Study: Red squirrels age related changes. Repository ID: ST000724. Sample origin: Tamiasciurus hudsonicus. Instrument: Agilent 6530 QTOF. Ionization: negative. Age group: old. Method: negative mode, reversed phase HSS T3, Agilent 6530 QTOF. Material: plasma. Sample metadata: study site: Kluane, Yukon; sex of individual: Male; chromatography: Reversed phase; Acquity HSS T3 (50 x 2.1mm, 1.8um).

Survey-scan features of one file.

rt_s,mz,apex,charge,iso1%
29,160.842,1.2e4,-,-
29,162.839,8.5e3,-,-
29,164.836,3.0e3,-,-
29,148.949,1.1e4,1,16
29,170.870,2.3e3,-,-
29,215.868,1.8e3,-,-
30,322.942,6.4e3,1,36
30,254.898,3.5e3,-,-
30,252.901,3.2e3,-,-
30,116.986,2.2e3,-,-
30,402.916,1.1e4,1,30
30,501.921,1.0e4,-,-
30,376.911,7.1e3,-,-
30,378.910,6.5e3,1,33
30,390.930,5.9e3,-,-
30,516.897,5.1e3,-,-
30,472.922,5.1e3,-,-
30,616.900,3.7e3,-,-
30,360.941,3.4e3,1,32
30,518.897,3.3e3,1,39
30,377.912,3.1e3,-,-
30,115.990,3.1e3,-,-
30,490.892,3.0e3,-,-
30,615.901,2.9e3,-,-
30,517.899,2.9e3,-,-
30,473.925,2.9e3,-,-
30,731.875,1.9e3,1,71
31,244.964,5.2e3,-,-
31,246.961,5.1e3,1,25
31,474.921,5.0e3,1,41
31,276.955,3.9e3,-,-
31,266.926,3.7e3,1,18
31,492.892,2.9e3,-,-
31,586.899,2.1e3,-,-
31,505.907,1.8e3,-,-
31,454.927,9.0e3,-,-
31,426.930,5.7e3,1,42
31,456.924,5.2e3,-,-
31,455.927,4.6e3,-,-
31,540.907,4.0e3,-,-
31,542.907,3.9e3,-,-
31,470.903,3.1e3,-,-
31,356.924,2.9e3,-,-
31,541.909,2.9e3,-,-
31,444.900,1.7e3,-,-
31,71.000,1.7e3,-,-
32,658.889,6.0e3,-,-
32,614.898,5.8e3,-,-
32,726.874,4.2e3,-,-
32,216.937,3.3e3,-,-
32,682.883,3.2e3,1,31
32,560.884,3.1e3,-,-
32,728.877,2.9e3,1,72
32,420.899,2.4e3,-,-
32,606.873,2.2e3,-,-
32,538.889,2.0e3,-,-
32,674.868,1.9e3,-,-
32,796.863,1.8e3,1,47
32,562.899,1.8e3,-,-
32,630.882,1.8e3,-,-
32,676.877,1.7e3,-,-
32,748.871,7.2e3,-,-
32,816.859,6.0e3,1,43
32,636.893,5.4e3,1,29
32,582.878,4.8e3,-,-
32,884.847,4.4e3,1,57
32,514.892,4.0e3,-,-
32,378.916,4.0e3,-,-
32,718.854,3.6e3,-,-
32,446.905,3.2e3,-,-
32,862.851,2.8e3,-,-
32,930.841,2.6e3,-,-
32,310.931,2.4e3,-,-
32,964.829,2.0e3,-,-
32,880.838,2.0e3,-,-
32,832.837,2.0e3,1,48
33,838.853,1.1e4,-,-
33,906.840,8.1e3,-,-
33,604.872,7.6e3,-,-
33,672.859,6.9e3,-,-
33,740.848,6.3e3,-,-
33,781.862,5.5e3,-,-
33,815.856,5.3e3,-,-
33,747.868,4.4e3,-,-
33,917.838,4.1e3,-,-
33,650.866,4.0e3,-,-
33,766.854,2.7e3,-,-
33,854.831,2.4e3,-,-
33,857.837,2.3e3,-,-
33,698.865,1.9e3,-,-
33,914.820,1.6e3,-,-
33,536.884,7.2e3,-,-
33,468.896,6.1e3,-,-
33,761.842,4.7e3,-,-
33,332.922,3.9e3,-,-
33,199.069,1.8e3,-,-
34,96.960,1.1e4,-,-
34,240.928,1.1e4,-,-
34,172.941,4.8e3,-,-
34,352.911,3.8e3,-,-
35,346.817,1.0e4,-,-
35,344.821,9.0e3,-,-
35,290.856,7.3e3,-,-
35,472.763,6.6e3,-,-
35,590.678,6.2e3,-,-
35,404.777,5.8e3,-,-
35,414.805,5.6e3,-,-
35,348.814,5.3e3,-,-
35,162.912,4.8e3,-,-
35,474.759,4.0e3,-,-
35,532.719,3.6e3,-,-
35,145.097,1.6e3,-,-
35,208.845,9.0e3,-,-
35,326.760,8.5e3,-,-
35,160.915,6.8e3,-,-
35,272.795,6.7e3,-,-
35,334.791,6.5e3,-,-
35,338.786,6.1e3,-,-
35,452.706,6.0e3,-,-
35,462.735,5.9e3,-,-
35,212.839,5.5e3,-,-
35,454.704,4.8e3,-,-
35,520.693,4.8e3,-,-
35,394.748,4.6e3,-,-
35,96.922,4.5e3,-,-
35,154.881,4.4e3,-,-
35,512.661,4.4e3,-,-
35,560.593,4.1e3,-,-
35,514.659,3.1e3,-,-
35,392.751,3.0e3,-,-
35,456.700,2.8e3,-,-
35,502.633,2.6e3,-,-
35,386.716,2.5e3,-,-
35,640.605,2.5e3,-,-
35,450.709,2.4e3,-,-
35,500.636,2.3e3,-,-
35,564.588,2.1e3,-,-
36,154.062,9.4e3,-,-
36,328.756,7.0e3,-,-
36,324.763,4.1e3,-,-
36,510.664,3.9e3,-,-
36,124.007,3.8e3,-,-
36,574.612,2.6e3,-,-
36,442.678,2.4e3,-,-
36,172.023,1.8e3,-,-
37,131.038,4.2e3,-,-
38,354.111,8.9e3,-,-
38,123.968,8.2e3,-,-
38,260.940,6.4e3,-,-
38,444.637,6.2e3,-,-
38,794.411,5.3e3,-,-
38,558.564,4.3e3,-,-
38,304.029,3.1e3,-,-
38,798.408,2.9e3,-,-
38,564.555,2.8e3,-,-
38,440.643,2.2e3,-,-
38,210.799,1.2e4,-,-
38,326.718,9.1e3,-,-
38,164.999,8.9e3,-,-
38,61.957,8.6e3,-,-
38,162.984,8.1e3,-,-
38,208.802,8.1e3,-,-
38,210.023,8.0e3,-,-
38,328.715,7.9e3,-,-
38,560.562,6.0e3,-,-
38,384.679,5.5e3,-,-
38,442.640,5.2e3,-,-
38,386.676,5.1e3,-,-
38,212.797,5.1e3,-,-
38,292.029,5.0e3,-,-
38,562.558,5.0e3,-,-
38,324.721,4.9e3,-,-
38,272.752,4.5e3,-,-
38,446.635,3.8e3,-,-
38,500.602,3.7e3,-,-
38,330.712,3.0e3,-,-
38,388.673,2.9e3,-,-
38,382.682,2.5e3,-,-
38,289.965,2.3e3,-,-
38,349.920,1.8e3,-,-
38,291.961,1.8e3,-,-
38,284.733,1.8e3,-,-
39,154.840,5.5e3,-,-
39,218.123,2.7e3,-,-
39,126.865,2.4e3,-,-
39,152.007,2.3e3,-,-
39,74.975,2.1e3,-,-
40,130.022,1.0e4,-,-
40,293.022,3.9e3,-,-
40,113.992,3.2e3,-,-
40,245.002,2.5e3,-,-
40,274.910,2.4e3,-,-
40,247.007,2.1e3,-,-
40,252.903,2.1e3,-,-
40,294.027,2.0e3,-,-
40,116.981,1.7e3,-,-
40,131.992,9.9e3,-,-
40,173.050,9.6e3,-,-
40,420.090,2.8e3,-,-
40,448.030,2.0e3,-,-
40,413.000,1.8e3,-,-
41,233.002,2.4e3,-,-
41,203.957,3.3e3,-,-
41,539.105,2.3e3,-,-
42,982.992,2.7e3,1,34
42,956.969,2.7e3,-,-
42,592.954,2.1e3,-,-
43,570.980,3.8e3,-,-
43,464.053,2.6e3,-,-
43,678.973,2.4e3,-,-
43,684.973,1.1e4,-,-
43,898.991,7.3e3,-,-
43,870.102,4.4e3,-,-
43,656.088,3.3e3,-,-
44,870.999,8.7e3,1,31
44,848.122,3.6e3,1,47
44,639.076,1.7e3,-,-
44,671.942,2.1e3,-,-
44,637.028,1.7e3,-,-
44,893.987,1.7e3,-,-
45,996.960,8.7e3,1,32
45,974.979,7.4e3,1,30
45,664.002,4.4e3,-,-
45,644.924,2.2e3,-,-
45,776.940,2.1e3,-,-
45,423.015,1.9e3,-,-
45,740.983,1.8e3,-,-
45,782.948,6.3e3,1,22
45,547.961,2.0e3,-,-
46,381.014,2.7e3,-,-
46,538.991,2.6e3,-,-
46,920.974,2.2e3,-,-
46,517.006,2.1e3,-,-
46,804.936,1.8e3,-,-
46,616.996,1.6e3,-,-
46,272.957,8.1e3,-,-
46,330.916,7.1e3,-,-
46,306.939,5.5e3,-,-
46,568.942,3.9e3,1,19
46,308.935,3.8e3,-,-
46,508.949,2.7e3,-,-
46,564.912,2.7e3,-,-
46,151.006,2.5e3,-,-
46,590.922,2.4e3,-,-
46,202.973,2.4e3,-,-
46,175.027,2.3e3,-,-
46,402.992,2.3e3,-,-
46,358.035,1.9e3,-,-
46,566.906,1.8e3,-,-
46,251.072,1.7e3,-,-
47,332.950,1.1e4,1,11
47,328.919,9.1e3,-,-
47,347.024,6.1e3,1,18
47,386.878,4.1e3,-,-
47,354.931,3.6e3,-,-
47,388.873,3.5e3,-,-
47,369.005,3.2e3,-,-
47,195.048,2.8e3,-,-
47,390.900,2.5e3,-,-
47,286.937,2.3e3,-,-
47,259.007,2.1e3,-,-
47,155.008,1.9e3,-,-
47,382.940,1.7e3,-,-
47,226.968,1.7e3,-,-
47,225.061,1.1e4,1,13
47,119.035,1.1e4,1,7
47,224.970,3.5e3,-,-
47,152.883,3.0e3,-,-
47,150.886,2.7e3,-,-
47,88.988,2.7e3,-,-
47,160.061,2.7e3,-,-
47,412.892,2.6e3,-,-
47,268.800,2.5e3,-,-
47,210.842,1.8e3,-,-
48,279.038,1.0e4,1,14
48,92.928,7.5e3,-,-
48,94.925,5.6e3,-,-
48,160.841,2.9e3,-,-
48,390.983,2.6e3,-,-
48,162.838,2.6e3,-,-
48,212.875,2.0e3,-,-
48,144.967,1.8e3,-,-
48,266.805,1.6e3,-,-
48,234.859,2.7e3,-,-
48,212.954,2.5e3,-,-
48,274.948,2.1e3,-,-
48,387.013,2.0e3,-,-
48,236.855,1.7e3,-,-
49,166.016,8.9e3,-,-
49,115.004,7.2e3,-,-
49,266.932,4.0e3,-,-
49,213.889,3.6e3,-,-
49,215.885,2.5e3,-,-
49,245.027,4.2e3,-,-
49,316.955,3.5e3,-,-
49,197.023,1.9e3,-,-
49,301.026,1.8e3,-,-
50,258.996,1.1e4,-,-
50,303.032,7.8e3,-,-
50,85.030,5.1e3,-,-
50,105.019,3.8e3,-,-
50,371.011,3.2e3,-,-
50,303.126,1.7e3,-,-
50,313.050,9.6e3,-,-
50,320.987,4.8e3,-,-
50,199.026,3.5e3,-,-
50,425.070,1.9e3,-,-
50,174.085,1.9e3,-,-
50,326.984,1.7e3,-,-
51,186.043,1.1e4,-,-
51,256.040,3.2e3,-,-
51,201.988,2.5e3,-,-
51,251.077,1.8e3,-,-
51,342.969,1.6e3,-,-
51,126.018,6.8e3,-,-
51,130.034,2.7e3,-,-
51,444.998,2.2e3,-,-
51,295.053,1.8e3,-,-
52,218.064,7.0e3,-,-
52,187.991,5.5e3,-,-
52,298.007,4.3e3,-,-
52,243.957,3.4e3,-,-
52,352.061,3.4e3,-,-
52,337.020,3.2e3,-,-
52,324.091,3.1e3,-,-
52,342.046,2.7e3,-,-
52,360.003,2.6e3,-,-
52,327.930,2.0e3,-,-
52,388.098,1.9e3,-,-
52,300.008,1.7e3,-,-
52,396.970,1.7e3,-,-
52,247.988,1.2e4,-,-
52,164.011,9.2e3,-,-
52,257.074,7.0e3,-,-
52,305.943,3.8e3,-,-
52,372.104,3.7e3,-,-
52,245.951,2.3e3,-,-
53,296.040,3.6e3,-,-
53,318.024,2.1e3,-,-
54,154.918,7.0e3,-,-
54,131.042,4.2e3,-,-
54,116.069,9.0e3,-,-
54,351.057,5.6e3,-,-
54,68.996,3.6e3,-,-
54,285.061,2.7e3,-,-
54,156.915,2.5e3,-,-
54,273.073,2.3e3,-,-
55,204.968,5.4e3,-,-
55,282.915,2.6e3,-,-
55,226.956,2.5e3,-,-
55,373.041,2.0e3,-,-
55,366.889,1.7e3,-,-
55,224.965,1.1e4,-,-
55,286.947,9.1e3,1,9
55,335.001,4.8e3,-,-
55,146.078,4.1e3,-,-
55,308.929,3.5e3,-,-
55,356.982,3.0e3,-,-
55,177.040,2.3e3,-,-
55,384.918,2.1e3,-,-
55,288.921,1.8e3,-,-
55,406.897,1.7e3,-,-
55,284.911,1.7e3,-,-
56,116.035,1.2e4,-,-
56,257.028,7.7e3,-,-
56,301.023,3.5e3,-,-
56,187.105,2.6e3,-,-
56,57.035,1.8e3,-,-
56,74.025,1.7e3,-,-
56,157.015,7.8e3,-,-
56,341.029,4.4e3,-,-
56,164.947,2.8e3,-,-
56,238.035,2.2e3,-,-
56,454.950,2.1e3,-,-
56,181.067,2.1e3,-,-
56,363.010,1.9e3,-,-
57,148.043,9.2e3,-,-
57,218.033,2.4e3,-,-
57,363.015,2.0e3,-,-
57,291.083,2.0e3,-,-
57,260.049,1.9e3,-,-
57,328.101,1.6e3,-,-
57,193.070,5.8e3,-,-
57,159.031,4.6e3,-,-
57,292.080,2.1e3,-,-
58,158.045,3.5e3,-,-
58,163.059,3.2e3,-,-
58,138.020,2.3e3,-,-
58,231.013,2.0e3,-,-
58,160.061,1.0e4,-,-
58,227.016,6.7e3,-,-
58,71.014,5.9e3,-,-
58,259.001,4.7e3,-,-
58,171.039,4.7e3,-,-
58,127.038,2.1e3,-,-
58,233.028,1.7e3,-,-
58,252.998,1.6e3,-,-
59,313.049,7.0e3,-,-
59,320.989,3.5e3,-,-
59,333.093,3.4e3,1,17
